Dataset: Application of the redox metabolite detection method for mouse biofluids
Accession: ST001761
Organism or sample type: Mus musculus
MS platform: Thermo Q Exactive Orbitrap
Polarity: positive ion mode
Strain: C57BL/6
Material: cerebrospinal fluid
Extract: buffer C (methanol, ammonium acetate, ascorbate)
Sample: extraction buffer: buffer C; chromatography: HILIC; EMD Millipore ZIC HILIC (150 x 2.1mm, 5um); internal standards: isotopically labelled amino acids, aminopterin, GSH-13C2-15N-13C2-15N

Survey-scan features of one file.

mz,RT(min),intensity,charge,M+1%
247.092,8.08,8.0e5,1,10
171.113,8.08,6.3e5,-,-
190.107,8.08,4.8e5,-,-
172.067,8.08,2.7e5,-,-
194.084,8.08,2.5e5,1,11
203.102,8.08,2.4e5,-,-
232.081,8.08,1.7e5,-,-
166.053,8.08,1.6e5,-,-
74.096,8.10,7.5e6,-,-
237.108,8.10,3.6e5,1,10
202.034,8.13,3.5e6,1,8
284.196,8.18,2.3e5,-,-
365.173,8.18,1.5e5,-,-
257.076,8.20,3.6e5,1,12
192.050,8.30,7.8e6,1,7
236.014,8.33,9.4e5,1,8
293.097,8.33,8.5e5,1,12
250.092,8.33,6.5e5,1,11
319.077,8.33,5.3e5,1,15
449.039,8.33,2.5e5,1,16
433.108,8.33,1.5e5,1,27
344.058,8.33,1.5e5,-,-
250.051,8.33,1.4e5,-,-
205.068,8.38,2.6e5,-,-
246.108,8.43,1.6e5,-,-
74.096,8.55,6.0e6,-,-
241.022,8.55,1.4e5,-,-
225.048,8.58,2.3e6,1,8
185.056,8.58,5.0e5,1,8
203.066,8.61,3.4e6,1,8
332.094,8.63,4.1e5,1,14
263.073,8.63,3.0e5,1,11
166.090,8.63,1.4e5,-,-
74.096,8.66,9.8e6,-,-
214.032,8.66,6.2e5,-,-
310.113,8.66,4.8e5,-,-
233.076,8.66,4.0e5,-,-
219.097,8.66,3.4e5,-,-
111.092,8.66,2.5e5,-,-
117.139,8.66,1.9e5,-,-
187.069,8.68,4.7e5,-,-
274.092,8.68,2.0e5,-,-
292.102,8.68,1.7e5,-,-
294.108,8.71,3.7e5,-,-
441.130,8.71,3.0e5,-,-
175.072,8.71,2.9e5,1,11
463.144,8.71,2.9e5,1,22
441.203,8.71,1.6e5,-,-
441.162,8.73,5.8e7,1,21
307.026,8.73,2.8e5,-,-
312.120,8.73,2.1e5,-,-
123.040,8.73,1.9e5,-,-
345.056,8.76,5.0e5,1,18
367.038,8.76,2.2e5,-,-
120.065,8.78,1.5e6,1,4
125.076,8.78,7.4e5,-,-
572.232,8.78,2.3e5,1,25
132.071,8.81,1.5e5,-,-
165.088,8.83,1.3e7,-,-
156.077,8.83,5.5e6,1,6
110.071,8.83,2.5e5,-,-
118.079,8.86,1.6e6,-,-
164.085,8.86,5.1e5,-,-
221.003,8.86,4.0e5,-,-
164.091,8.86,2.0e5,-,-
219.995,8.88,4.7e5,-,-
302.994,8.88,1.6e5,-,-
90.055,8.91,1.2e6,-,-
234.076,8.91,3.8e5,-,-
213.048,8.91,3.2e5,-,-
202.068,8.91,2.1e5,-,-
132.077,8.93,3.5e7,1,4
203.052,8.93,2.7e6,1,6
232.042,8.93,2.5e6,1,7
387.070,8.93,8.3e5,1,15
430.109,8.93,6.9e5,1,18
265.102,8.93,3.2e5,1,8
133.074,8.93,3.0e5,-,-
386.073,8.93,2.4e5,-,-
244.079,8.93,2.1e5,-,-
114.066,8.93,2.0e5,-,-
382.115,8.95,2.1e5,-,-
132.072,8.98,2.2e5,-,-
223.092,8.98,1.7e5,-,-
90.055,9.00,1.6e6,1,4
129.018,9.00,1.2e6,-,-
94.062,9.00,4.5e5,-,-
566.041,9.00,2.2e5,-,-
132.073,9.00,2.1e5,-,-
276.071,9.00,1.6e5,-,-
303.082,9.00,1.5e5,-,-
74.096,9.03,6.8e6,-,-
192.050,9.03,1.8e6,1,8
258.110,9.03,1.3e6,1,9
373.037,9.03,7.5e5,1,16
162.076,9.03,6.7e5,-,-
180.086,9.03,6.5e5,-,-
135.101,9.03,5.3e5,-,-
399.012,9.03,5.2e5,1,17
104.071,9.03,5.0e5,-,-
214.995,9.03,3.8e5,-,-
274.103,9.03,2.2e5,-,-
173.056,9.03,2.1e5,-,-
144.065,9.03,2.1e5,-,-
406.114,9.03,1.9e5,-,-
292.113,9.03,1.7e5,-,-
119.045,9.03,1.6e5,-,-
201.050,9.03,1.5e5,-,-
199.021,9.05,2.4e7,1,6
383.038,9.05,9.2e6,1,13
382.042,9.05,2.4e6,-,-
148.060,9.05,2.2e6,1,6
174.040,9.05,1.1e6,1,7
375.053,9.05,1.0e6,1,17
209.077,9.05,4.8e5,-,-
275.087,9.05,4.6e5,1,12
743.089,9.05,3.9e5,1,32
461.016,9.05,3.7e5,1,19
240.047,9.05,3.2e5,-,-
166.071,9.05,2.7e5,-,-
146.045,9.05,2.2e5,-,-
322.076,9.05,2.1e5,-,-
156.029,9.05,2.0e5,-,-
294.081,9.05,2.0e5,-,-
294.101,9.05,1.9e5,-,-
141.018,9.08,3.1e6,-,-
194.066,9.08,1.4e6,1,5
255.016,9.08,5.3e5,-,-
551.073,9.08,5.1e5,-,-
376.038,9.08,4.6e5,2,31
348.069,9.08,2.8e5,-,-
266.086,9.08,2.6e5,-,-
742.092,9.08,1.8e5,-,-
147.076,9.10,4.7e7,-,-
130.050,9.10,3.9e7,-,-
113.023,9.10,2.5e5,-,-
177.039,9.13,1.3e7,1,7
129.018,9.13,1.7e6,1,5
95.013,9.13,7.3e5,-,-
372.044,9.13,5.7e5,2,29
368.082,9.13,4.8e5,1,14
368.049,9.13,1.8e5,-,-
560.057,9.13,1.6e5,-,-
365.082,9.13,1.4e5,-,-
361.056,9.15,4.6e6,1,12
233.076,9.15,2.3e6,1,6
276.998,9.15,1.8e6,1,6
378.083,9.15,1.8e6,1,17
293.097,9.15,1.6e6,-,-
360.060,9.15,1.1e6,-,-
284.028,9.15,1.0e6,2,21
126.022,9.15,9.4e5,-,-
375.040,9.15,9.1e5,-,-
114.091,9.15,7.3e5,-,-
435.020,9.15,5.6e5,-,-
237.006,9.15,4.8e5,-,-
377.087,9.15,4.7e5,-,-
210.061,9.15,4.3e5,-,-
385.043,9.15,3.2e5,-,-
159.029,9.15,2.8e5,-,-
142.021,9.15,2.6e5,-,-
329.061,9.15,2.4e5,-,-
147.068,9.15,2.2e5,-,-
375.539,9.15,1.9e5,-,-
552.075,9.15,1.7e5,-,-
85.028,9.15,1.7e5,-,-
575.034,9.15,1.6e5,-,-
394.078,9.15,1.5e5,-,-
377.038,9.15,1.5e5,-,-
323.017,9.15,1.5e5,-,-
215.066,9.15,1.4e5,-,-
567.050,9.18,6.9e5,1,22
257.076,9.18,5.2e5,1,13
347.071,9.18,4.1e5,-,-
129.066,9.18,2.4e5,-,-
111.008,9.18,2.1e5,-,-
364.055,9.18,2.0e5,2,32
468.046,9.18,1.4e5,-,-
147.125,9.18,1.4e5,-,-
147.069,9.20,5.1e5,-,-
364.097,9.20,2.7e5,-,-
148.004,9.20,1.9e5,-,-
135.102,9.23,5.5e5,-,-
147.086,9.23,1.5e5,-,-
391.018,9.25,6.8e5,1,13
363.114,9.25,3.7e5,1,16
102.055,9.25,3.7e5,-,-
416.067,9.25,3.0e5,1,28
147.076,9.27,1.1e8,1,0
130.050,9.27,9.1e7,1,5
148.080,9.27,6.0e6,1,13
84.044,9.27,3.8e6,1,5
101.071,9.27,1.2e6,1,5
148.073,9.27,8.1e5,1,7
171.076,9.27,7.8e5,1,10
245.076,9.27,1.9e5,-,-
263.087,9.30,3.2e6,1,11
131.047,9.30,2.7e5,-,-
507.126,9.30,1.7e5,-,-
281.061,9.32,3.1e5,1,24
169.058,9.35,1.0e6,1,7
219.995,9.35,3.2e5,-,-
298.039,9.35,2.3e5,-,-
151.048,9.35,2.1e5,-,-
256.012,9.35,1.7e5,-,-
74.096,9.40,1.2e7,1,5
302.994,9.40,1.6e5,-,-
191.066,9.42,8.7e5,1,9
249.108,9.42,5.8e5,1,16
441.162,9.42,5.0e5,-,-
144.982,9.42,4.3e5,-,-
102.128,9.42,4.2e5,-,-
267.097,9.42,3.6e5,-,-
111.092,9.42,2.6e5,-,-
247.092,9.42,2.5e5,-,-
285.069,9.42,2.4e5,-,-
339.103,9.42,2.2e5,-,-
256.092,9.42,2.2e5,-,-
146.980,9.42,1.8e5,-,-
464.373,9.42,1.5e5,-,-
120.044,9.42,1.4e5,-,-
213.048,9.45,3.6e5,1,8
365.105,9.45,2.0e5,-,-
361.085,9.45,1.8e5,-,-
221.003,9.47,4.7e5,1,7
74.096,9.52,6.7e6,-,-
308.091,9.52,1.8e5,-,-
261.071,9.57,2.8e5,1,9
162.076,9.60,3.8e5,-,-
74.096,9.62,9.2e6,-,-
227.114,9.62,1.3e6,1,9
237.108,9.62,3.1e5,-,-
234.077,9.65,1.6e5,-,-
154.074,9.70,1.2e6,-,-
106.050,9.70,2.6e5,-,-
74.096,9.72,7.8e6,-,-
136.064,9.72,2.3e5,-,-
285.069,9.80,5.6e5,1,12
263.087,9.82,1.6e6,1,11
198.085,9.85,2.1e5,-,-
184.073,9.87,3.1e5,-,-
139.055,9.90,3.1e5,-,-
176.103,9.92,1.0e6,1,7
159.076,9.92,8.1e5,1,7
166.071,9.95,2.4e6,-,-
473.189,9.95,2.2e5,1,25
321.092,9.98,6.5e5,-,-
236.998,9.98,1.8e5,-,-
294.101,9.98,1.8e5,-,-
544.457,10.00,3.2e5,-,-
293.097,10.04,1.5e6,-,-
241.129,10.04,1.3e6,1,11
156.077,10.04,1.2e6,1,7
156.987,10.04,1.7e5,-,-
451.007,10.04,1.5e5,-,-
166.071,10.07,6.4e6,-,-
174.998,10.07,2.9e5,-,-
74.096,10.11,8.2e6,-,-
255.008,10.11,4.5e5,-,-
212.043,10.11,3.4e5,-,-
276.118,10.15,2.0e6,1,12
132.077,10.15,1.6e5,-,-
166.071,10.18,8.1e6,1,5
320.108,10.18,4.7e5,1,15
210.061,10.18,4.3e5,-,-
572.488,10.18,1.5e5,-,-
120.065,10.22,2.3e5,-,-
233.026,10.22,1.8e5,-,-
284.196,10.22,1.7e5,1,22
407.269,10.26,1.6e5,-,-
74.096,10.29,7.2e6,-,-
232.129,10.29,2.8e5,-,-
436.342,10.29,1.4e5,-,-
337.087,10.33,3.8e6,1,13
265.103,10.33,2.4e5,-,-
322.124,10.33,2.0e5,-,-
359.069,10.36,9.8e5,1,11
381.051,10.36,2.1e5,1,14
213.048,10.36,1.6e5,-,-
249.045,10.40,6.2e5,-,-
277.139,10.44,3.2e5,-,-
271.027,10.44,1.7e5,-,-
248.124,10.51,4.1e5,1,10
350.071,10.55,2.6e5,-,-
390.064,10.55,2.2e5,-,-
74.096,10.58,7.6e6,-,-
165.087,10.62,9.9e5,-,-
231.097,10.62,2.9e5,-,-
249.108,10.62,2.5e5,-,-
132.077,10.62,2.5e5,-,-
391.035,10.62,1.7e5,-,-
203.103,10.62,1.7e5,-,-
347.072,10.66,1.2e6,1,14
329.061,10.66,1.9e5,-,-
369.053,10.69,7.6e5,1,14
74.096,10.73,6.2e6,-,-
349.123,10.77,2.2e5,-,-
252.992,10.84,8.6e5,1,7
454.998,10.84,2.2e5,-,-
340.087,10.84,2.1e5,-,-
233.149,10.84,1.4e5,-,-
365.082,10.87,6.6e6,1,13
231.011,10.87,1.1e6,1,6
348.055,10.87,8.5e5,1,13
293.097,10.87,6.4e5,1,10
275.087,10.87,5.4e5,1,10
260.076,10.87,5.0e5,-,-
367.098,10.87,4.0e5,1,13
448.119,10.87,3.0e5,1,17
304.066,10.87,2.8e5,1,13
226.055,10.87,2.6e5,-,-
257.076,10.87,2.2e5,-,-
321.092,10.87,1.9e5,-,-
254.087,10.87,1.8e5,-,-
185.092,10.87,1.8e5,-,-
338.119,10.87,1.7e5,-,-
387.064,10.91,1.1e6,1,14
476.980,10.91,2.2e5,-,-
389.080,10.95,6.1e5,1,12
313.066,10.95,4.7e5,1,14
349.087,10.95,3.1e5,1,13
331.077,10.95,2.3e5,1,19
74.096,11.02,6.7e6,-,-
104.107,11.02,2.2e6,-,-
210.061,11.02,3.8e5,-,-
165.087,11.02,2.3e5,-,-
482.997,11.20,3.0e5,1,18
247.056,11.20,2.0e5,-,-
291.129,11.20,1.9e5,-,-
181.008,11.24,6.7e5,-,-
74.096,11.28,6.0e6,-,-
128.953,11.42,1.4e5,-,-
74.096,11.57,6.2e6,-,-
386.080,11.57,3.1e5,-,-
364.098,11.60,1.1e6,1,15
114.091,11.60,5.5e5,-,-
123.040,11.60,2.6e5,1,14
369.053,11.60,1.5e5,-,-
164.067,11.60,1.5e5,-,-
347.072,11.64,4.1e5,1,13
195.025,11.64,1.5e5,-,-
74.096,11.71,5.3e6,-,-
366.066,11.71,4.7e5,1,15
247.056,11.71,3.5e5,1,11
388.048,11.75,1.7e5,-,-
619.166,11.82,3.1e5,1,27
142.939,11.86,2.5e5,-,-
164.920,11.90,1.8e5,-,-
74.096,11.93,5.3e6,-,-
384.077,11.97,1.9e5,-,-
74.096,12.04,5.9e6,-,-
135.102,12.08,4.0e5,-,-
164.103,12.15,2.8e6,1,6
147.076,12.15,5.1e5,-,-
249.108,12.15,3.1e5,-,-
165.087,12.15,3.0e5,-,-
231.097,12.15,1.9e5,-,-
203.103,12.15,1.7e5,-,-
74.096,12.26,5.1e6,-,-
114.091,12.30,5.3e5,-,-
74.096,12.63,5.6e6,-,-
189.160,12.81,6.7e5,1,8
114.091,12.88,4.9e5,-,-
249.108,12.92,2.1e5,-,-
203.103,12.92,1.5e5,-,-
74.096,12.95,4.8e6,-,-
191.139,12.95,5.3e5,1,9
520.104,12.95,3.2e5,1,20
347.072,12.99,2.3e5,1,16
114.091,13.03,5.0e5,-,-
165.087,13.06,2.4e5,-,-
162.076,13.06,2.1e5,-,-
74.096,13.21,5.5e6,-,-
97.991,13.25,1.5e5,-,-
74.097,13.39,4.9e6,-,-
74.096,13.47,4.4e6,-,-
128.953,13.54,6.2e5,-,-
347.072,13.54,2.7e5,1,14
114.091,13.61,4.6e5,-,-
74.096,13.68,5.9e6,-,-
162.076,13.68,2.7e5,-,-
165.087,13.68,2.6e5,-,-
157.170,13.68,2.5e5,-,-
114.091,13.90,4.8e5,-,-
147.113,13.94,1.1e6,-,-
114.091,14.09,4.5e5,-,-
74.096,14.14,6.1e6,-,-
147.113,14.14,1.9e6,1,7
130.086,14.14,1.1e6,-,-
155.127,14.14,6.8e5,-,-
137.103,14.16,3.3e5,-,-
74.096,14.19,5.2e6,-,-
74.096,14.26,7.6e6,-,-
114.091,14.29,5.3e5,-,-
246.181,14.29,1.5e5,-,-
175.119,14.36,8.3e5,-,-
74.096,14.39,6.7e6,-,-
175.119,14.52,3.6e6,-,-
139.123,14.64,4.2e5,-,-
175.119,14.74,6.4e6,1,6
